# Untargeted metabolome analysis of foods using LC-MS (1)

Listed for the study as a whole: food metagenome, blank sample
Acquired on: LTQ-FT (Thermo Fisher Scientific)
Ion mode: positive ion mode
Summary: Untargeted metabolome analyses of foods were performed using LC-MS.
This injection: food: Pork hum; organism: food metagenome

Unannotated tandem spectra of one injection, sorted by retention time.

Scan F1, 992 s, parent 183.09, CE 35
ions = [(128.886, 96), (141.971, 38), (146.935, 505), (164.878, 999)]

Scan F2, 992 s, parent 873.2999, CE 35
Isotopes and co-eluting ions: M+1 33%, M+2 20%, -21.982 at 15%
ions = [(529.346, 462), (629.147, 999), (696.025, 923), (712.658, 255), (722.601, 699), (774.832, 291), (853.562, 339)]

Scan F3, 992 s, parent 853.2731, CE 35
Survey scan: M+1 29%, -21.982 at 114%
ions = [(367.356, 153), (509.294, 292), (529.311, 253), (533.923, 32), (671.418, 378), (672.458, 76), (691.462, 999), (692.267, 82), (705.819, 24), (719.849, 83)]

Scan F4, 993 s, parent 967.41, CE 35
ions = [(272.949, 999), (283.453, 539), (819.981, 723)]

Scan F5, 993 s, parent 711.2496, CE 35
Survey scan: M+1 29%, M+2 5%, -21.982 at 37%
ions = [(367.245, 999), (467.752, 22), (693.323, 38)]

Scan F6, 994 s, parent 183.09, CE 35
ions = [(129.010, 112), (141.941, 21), (146.923, 545), (164.980, 999)]

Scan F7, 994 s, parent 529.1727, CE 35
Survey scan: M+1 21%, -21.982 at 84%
ions = [(205.090, 56), (347.204, 255), (348.219, 30), (367.263, 999), (368.290, 102)]

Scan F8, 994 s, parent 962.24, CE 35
ions = [(509.729, 326), (716.610, 125), (797.120, 381), (812.880, 999)]

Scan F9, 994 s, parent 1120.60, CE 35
ions = [(620.554, 133), (678.731, 999), (1102.141, 176)]

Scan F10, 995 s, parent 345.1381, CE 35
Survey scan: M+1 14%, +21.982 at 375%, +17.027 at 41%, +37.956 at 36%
ions = [(117.950, 21), (128.895, 54), (146.936, 102), (162.917, 321), (164.973, 137), (183.057, 999), (205.203, 49), (211.886, 21), (226.186, 66), (232.120, 23), (254.153, 29), (324.979, 34), (327.034, 210)]

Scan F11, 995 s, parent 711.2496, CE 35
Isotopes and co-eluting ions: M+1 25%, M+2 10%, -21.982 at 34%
ions = [(367.277, 999)]

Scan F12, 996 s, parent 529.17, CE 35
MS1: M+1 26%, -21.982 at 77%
ions = [(205.093, 43), (347.220, 218), (367.221, 999), (368.260, 55)]

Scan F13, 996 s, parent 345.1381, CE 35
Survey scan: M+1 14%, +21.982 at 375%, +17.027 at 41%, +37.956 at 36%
ions = [(110.979, 29), (133.927, 435), (164.177, 36), (183.100, 48), (184.131, 71), (203.118, 22), (217.062, 36), (224.189, 24), (226.112, 674), (235.050, 342), (248.054, 87), (328.052, 999), (329.052, 42)]

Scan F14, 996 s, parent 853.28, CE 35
ions = [(367.273, 26), (509.265, 131), (510.387, 25), (529.441, 165), (671.207, 234), (672.530, 61), (691.378, 999), (692.290, 68), (793.265, 80), (834.695, 35)]

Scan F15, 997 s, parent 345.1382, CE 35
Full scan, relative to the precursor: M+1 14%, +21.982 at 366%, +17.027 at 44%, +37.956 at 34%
ions = [(128.963, 24), (162.920, 429), (164.893, 112), (182.983, 999), (226.253, 36), (273.174, 62), (299.121, 49), (325.164, 107), (326.650, 133), (327.306, 99)]

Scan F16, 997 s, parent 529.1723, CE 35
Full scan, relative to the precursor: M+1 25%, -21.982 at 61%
ions = [(205.089, 60), (347.111, 320), (348.291, 34), (367.176, 999), (368.155, 73)]

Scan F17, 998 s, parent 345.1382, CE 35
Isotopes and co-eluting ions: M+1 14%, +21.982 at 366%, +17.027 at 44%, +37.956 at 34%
ions = [(133.948, 135), (148.171, 62), (162.962, 23), (167.904, 37), (183.077, 205), (184.086, 63), (185.125, 52), (213.141, 100), (226.056, 396), (235.045, 322), (248.114, 126), (265.283, 31), (310.032, 24), (322.652, 21), (326.177, 55), (328.094, 999)]

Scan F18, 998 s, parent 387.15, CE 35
ions = [(106.320, 126), (205.046, 999), (254.367, 985), (344.408, 188), (369.180, 375)]

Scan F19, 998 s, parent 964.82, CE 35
ions = [(367.313, 157), (546.915, 720), (764.544, 115), (894.882, 999)]

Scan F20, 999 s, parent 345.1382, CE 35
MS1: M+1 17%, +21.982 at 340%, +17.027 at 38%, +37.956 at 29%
ions = [(128.979, 22), (147.050, 52), (162.917, 188), (164.898, 139), (182.991, 999), (288.357, 35), (317.119, 20), (326.273, 41), (327.244, 29), (328.186, 64), (331.306, 34)]

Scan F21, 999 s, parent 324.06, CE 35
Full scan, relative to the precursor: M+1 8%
ions = [(111.973, 138), (212.077, 30), (268.136, 999)]

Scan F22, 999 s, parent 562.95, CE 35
ions = [(279.872, 566), (302.811, 273), (348.033, 293), (365.414, 411), (367.143, 309), (382.143, 507), (401.292, 524), (451.124, 85), (524.971, 819), (544.223, 219), (545.177, 999), (553.272, 117), (554.144, 839)]

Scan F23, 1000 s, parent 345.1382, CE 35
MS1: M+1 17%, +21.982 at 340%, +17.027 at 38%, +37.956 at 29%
ions = [(133.953, 296), (162.881, 48), (163.922, 21), (178.098, 43), (182.965, 44), (184.033, 73), (226.083, 463), (234.894, 343), (248.121, 149), (305.140, 20), (309.973, 37), (328.138, 999)]

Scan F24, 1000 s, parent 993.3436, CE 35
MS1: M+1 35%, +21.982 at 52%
ions = [(323.804, 999), (757.313, 553), (853.587, 952)]

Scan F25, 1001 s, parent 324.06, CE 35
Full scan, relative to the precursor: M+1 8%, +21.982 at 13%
ions = [(112.000, 149), (212.267, 22), (268.218, 999)]

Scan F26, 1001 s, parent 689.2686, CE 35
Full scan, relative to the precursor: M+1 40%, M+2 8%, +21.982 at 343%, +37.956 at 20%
ions = [(347.217, 250), (365.193, 205), (469.948, 52), (487.329, 64), (496.126, 27), (507.206, 129), (509.472, 347), (517.304, 105), (527.401, 999), (528.445, 96), (569.461, 41), (590.984, 38), (612.613, 245), (629.267, 384), (630.489, 254), (645.755, 49), (650.728, 81), (666.707, 111), (671.509, 233)]

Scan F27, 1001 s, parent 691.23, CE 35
ions = [(347.101, 92), (367.273, 271), (509.313, 264), (529.245, 999), (530.409, 118), (540.197, 21), (672.715, 21)]

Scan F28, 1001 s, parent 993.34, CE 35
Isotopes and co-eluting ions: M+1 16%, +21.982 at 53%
ions = [(649.161, 330), (659.065, 252), (729.317, 90), (785.876, 149), (817.111, 999), (929.887, 415), (934.036, 209), (975.240, 100)]

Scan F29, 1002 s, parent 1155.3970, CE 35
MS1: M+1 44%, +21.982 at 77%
ions = [(513.939, 222), (713.152, 999)]

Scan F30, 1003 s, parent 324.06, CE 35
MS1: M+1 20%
ions = [(111.889, 100), (212.157, 53), (268.241, 999)]

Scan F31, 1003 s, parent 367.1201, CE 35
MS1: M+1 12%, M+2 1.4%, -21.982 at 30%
ions = [(191.934, 22), (205.071, 999), (206.040, 555), (321.865, 27), (350.219, 172)]

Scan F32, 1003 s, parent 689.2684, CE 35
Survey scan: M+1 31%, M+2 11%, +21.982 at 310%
ions = [(291.243, 426), (347.245, 672), (365.169, 344), (509.349, 671), (510.348, 94), (527.303, 945), (629.343, 999), (671.371, 206), (672.088, 734)]

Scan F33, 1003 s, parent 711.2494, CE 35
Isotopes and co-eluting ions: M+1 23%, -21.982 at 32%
ions = [(350.070, 290), (367.257, 816), (368.130, 999), (383.074, 58), (529.995, 49), (549.030, 54), (561.014, 94), (693.677, 157), (694.628, 73)]

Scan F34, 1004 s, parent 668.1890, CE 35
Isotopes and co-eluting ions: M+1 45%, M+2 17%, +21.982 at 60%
ions = [(324.067, 997), (324.868, 120), (506.967, 341), (529.453, 999), (551.170, 360), (583.542, 895), (633.117, 126), (642.430, 542)]

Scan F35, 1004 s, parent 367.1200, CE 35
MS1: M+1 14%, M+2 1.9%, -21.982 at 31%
ions = [(182.060, 25), (204.982, 999), (206.095, 742), (207.041, 22), (321.852, 37), (350.153, 89)]

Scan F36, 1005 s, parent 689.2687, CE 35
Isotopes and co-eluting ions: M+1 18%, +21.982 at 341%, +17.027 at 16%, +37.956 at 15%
ions = [(284.895, 49), (344.171, 21), (345.067, 221), (347.185, 69), (348.337, 33), (365.166, 55), (481.098, 91), (509.307, 384), (527.219, 999), (528.539, 161), (559.903, 32), (616.990, 33), (629.253, 345), (652.990, 33), (659.154, 27), (671.241, 453)]

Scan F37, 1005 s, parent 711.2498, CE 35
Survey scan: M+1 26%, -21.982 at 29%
ions = [(350.082, 850), (367.292, 240), (368.202, 999), (543.536, 117), (611.430, 63), (694.228, 109)]

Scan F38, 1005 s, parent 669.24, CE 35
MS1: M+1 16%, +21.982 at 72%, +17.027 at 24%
ions = [(323.845, 298), (325.387, 94), (367.399, 192), (426.086, 52), (503.923, 306), (506.977, 44), (518.059, 137), (529.109, 999), (551.257, 811), (571.483, 204), (605.373, 162)]

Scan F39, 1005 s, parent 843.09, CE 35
ions = [(496.884, 999), (696.190, 269), (804.980, 867), (808.598, 393)]

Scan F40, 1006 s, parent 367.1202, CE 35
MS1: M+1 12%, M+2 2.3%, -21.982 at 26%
ions = [(205.018, 999), (206.111, 715), (350.019, 107)]

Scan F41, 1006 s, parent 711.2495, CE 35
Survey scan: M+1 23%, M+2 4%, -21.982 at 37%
ions = [(350.180, 682), (367.113, 999), (368.188, 627), (514.331, 61), (544.240, 58), (563.051, 28), (614.207, 34), (680.410, 62), (694.095, 126), (694.815, 29)]

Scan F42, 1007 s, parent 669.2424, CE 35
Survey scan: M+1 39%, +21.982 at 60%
ions = [(324.118, 346), (324.966, 87), (486.811, 360), (518.253, 153), (529.399, 274), (551.142, 999), (570.978, 596), (639.818, 128)]

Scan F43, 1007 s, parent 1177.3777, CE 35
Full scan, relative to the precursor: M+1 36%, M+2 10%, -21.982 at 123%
ions = [(509.183, 63), (529.232, 33), (671.391, 64), (691.490, 132), (833.279, 64), (852.595, 31), (853.422, 540), (995.404, 224), (1015.434, 999)]

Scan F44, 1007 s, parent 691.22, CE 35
ions = [(346.207, 31), (347.140, 111), (367.167, 281), (509.237, 581), (510.298, 48), (528.558, 30), (529.271, 999), (530.283, 99)]

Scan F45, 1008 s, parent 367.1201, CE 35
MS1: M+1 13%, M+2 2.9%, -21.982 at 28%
ions = [(205.016, 999)]

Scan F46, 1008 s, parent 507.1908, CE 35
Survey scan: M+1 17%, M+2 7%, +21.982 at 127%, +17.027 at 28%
ions = [(182.987, 245), (324.926, 63), (330.037, 26), (344.850, 294), (367.260, 999), (389.093, 190), (471.063, 21), (498.294, 62), (499.238, 67)]

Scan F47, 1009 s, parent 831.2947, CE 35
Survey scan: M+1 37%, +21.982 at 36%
ions = [(295.101, 43), (367.408, 109), (369.256, 113), (484.000, 110), (484.897, 130), (487.089, 999), (487.695, 92), (507.285, 43), (539.173, 323), (713.772, 466), (770.457, 375), (793.018, 81), (795.332, 150)]

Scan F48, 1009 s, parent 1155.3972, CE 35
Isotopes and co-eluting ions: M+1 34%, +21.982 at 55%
ions = [(942.032, 569), (1115.244, 999)]

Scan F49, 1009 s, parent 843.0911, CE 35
ions = [(269.914, 157), (324.723, 83), (514.194, 497), (587.018, 373), (660.978, 103), (792.933, 999), (797.020, 598)]

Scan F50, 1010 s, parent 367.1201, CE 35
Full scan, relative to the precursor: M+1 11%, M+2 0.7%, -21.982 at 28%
ions = [(205.062, 999)]

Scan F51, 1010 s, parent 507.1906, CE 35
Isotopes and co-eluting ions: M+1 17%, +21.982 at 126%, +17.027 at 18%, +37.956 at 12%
ions = [(151.867, 29), (182.998, 154), (325.245, 21), (344.926, 323), (356.275, 53), (367.149, 999), (389.270, 133), (409.344, 40), (471.102, 21), (489.736, 64)]

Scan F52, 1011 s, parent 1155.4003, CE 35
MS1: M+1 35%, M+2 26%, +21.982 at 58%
ions = [(644.820, 139), (726.375, 682), (1137.448, 999)]

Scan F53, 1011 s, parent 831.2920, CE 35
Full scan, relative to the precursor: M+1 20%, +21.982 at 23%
ions = [(367.396, 914), (487.260, 999), (676.036, 323), (711.860, 654), (785.217, 579)]

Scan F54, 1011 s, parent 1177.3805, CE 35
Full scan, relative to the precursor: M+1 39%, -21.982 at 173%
ions = [(509.464, 72), (529.282, 40), (671.227, 147), (691.267, 258), (692.042, 33), (833.458, 149), (852.505, 102), (853.321, 585), (854.007, 74), (995.464, 339), (1015.383, 999)]

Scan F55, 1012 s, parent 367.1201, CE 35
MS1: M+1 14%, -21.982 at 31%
ions = [(205.078, 999)]

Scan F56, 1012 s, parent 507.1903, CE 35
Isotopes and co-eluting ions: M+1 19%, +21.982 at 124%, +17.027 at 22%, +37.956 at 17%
ions = [(147.081, 39), (182.921, 338), (345.005, 162), (367.201, 999), (389.213, 151), (416.912, 44), (419.450, 25), (436.364, 20), (463.163, 34), (470.989, 22), (498.145, 77)]

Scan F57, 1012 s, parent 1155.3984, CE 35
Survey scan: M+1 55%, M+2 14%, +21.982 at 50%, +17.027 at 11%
ions = [(684.142, 999), (947.970, 508)]

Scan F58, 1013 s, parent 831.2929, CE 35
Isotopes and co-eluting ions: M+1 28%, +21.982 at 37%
ions = [(263.983, 44), (316.342, 123), (367.179, 999), (487.069, 576), (793.011, 242)]

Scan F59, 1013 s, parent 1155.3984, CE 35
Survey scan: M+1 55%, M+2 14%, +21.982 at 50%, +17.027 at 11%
ions = [(644.227, 999), (796.996, 355), (887.947, 260)]

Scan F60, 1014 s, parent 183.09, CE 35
ions = [(128.953, 102), (141.954, 40), (146.922, 430), (164.979, 999)]

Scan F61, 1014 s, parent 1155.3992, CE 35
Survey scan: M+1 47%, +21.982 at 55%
ions = [(382.642, 999), (638.832, 842), (649.188, 761), (1042.922, 706)]

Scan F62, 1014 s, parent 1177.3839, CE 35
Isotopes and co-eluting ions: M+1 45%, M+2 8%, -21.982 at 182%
ions = [(529.202, 50), (671.330, 191), (691.439, 301), (833.492, 149), (853.472, 601), (995.408, 168), (997.497, 25), (1015.407, 999), (1017.033, 23), (1116.134, 29), (1117.394, 22)]

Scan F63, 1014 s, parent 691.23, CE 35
ions = [(346.236, 37), (347.240, 123), (367.182, 280), (368.253, 39), (509.305, 386), (510.386, 39), (529.249, 999), (530.283, 80), (601.153, 20), (630.455, 44), (646.290, 20), (655.106, 36)]
